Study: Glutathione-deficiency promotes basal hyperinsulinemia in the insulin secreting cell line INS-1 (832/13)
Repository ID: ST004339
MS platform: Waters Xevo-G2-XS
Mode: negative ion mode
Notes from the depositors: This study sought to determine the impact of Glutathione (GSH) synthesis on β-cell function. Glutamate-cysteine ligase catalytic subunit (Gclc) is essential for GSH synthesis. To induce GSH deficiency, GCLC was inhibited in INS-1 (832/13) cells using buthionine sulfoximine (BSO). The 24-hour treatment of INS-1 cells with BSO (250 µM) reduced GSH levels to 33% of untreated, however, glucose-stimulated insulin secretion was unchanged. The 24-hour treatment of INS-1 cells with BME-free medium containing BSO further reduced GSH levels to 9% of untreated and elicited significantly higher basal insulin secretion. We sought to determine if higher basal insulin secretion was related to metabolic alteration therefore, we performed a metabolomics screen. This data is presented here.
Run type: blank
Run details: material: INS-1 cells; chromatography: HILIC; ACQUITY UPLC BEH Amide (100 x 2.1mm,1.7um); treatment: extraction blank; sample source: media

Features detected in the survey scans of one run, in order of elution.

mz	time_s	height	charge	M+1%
643.981	317	9.5e3	1	38
777.966	317	6.9e3	-	-
885.967	317	6.3e3	1	43
736.961	317	4.7e3	2	52
941.976	317	4.5e3	-	-
744.472	317	4.1e3	-	-
979.948	317	3.5e3	-	-
1117.961	317	3.5e3	-	-
920.458	317	3.2e3	-	-
1002.467	317	3.1e3	-	-
1177.947	317	3.0e3	-	-
710.968	317	2.5e4	-	-
994.956	317	2.4e4	1	22
263.013	317	1.6e4	-	-
860.987	317	1.2e4	-	-
784.974	317	1.1e4	1	21
844.963	317	1.1e4	1	33
1144.948	317	1.0e4	1	28
743.971	317	9.7e3	-	-
291.181	317	8.2e3	-	-
846.977	317	5.8e3	1	53
1130.938	317	4.7e3	-	-
1196.939	317	4.6e3	-	-
961.465	317	3.4e3	-	-
852.963	317	3.3e3	-	-
913.450	317	3.3e3	2	105
879.458	317	3.2e3	-	-
1189.933	317	2.8e3	-	-
912.952	318	1.4e4	1	25
1062.945	318	1.1e4	1	25
330.998	318	8.1e3	-	-
980.941	318	7.7e3	-	-
818.967	318	6.8e3	-	-
830.952	318	6.8e3	-	-
837.958	318	6.0e3	-	-
546.959	318	6.0e3	-	-
736.968	318	5.8e3	-	-
871.953	318	5.6e3	-	-
1048.942	318	4.6e3	-	-
1013.945	318	4.4e3	-	-
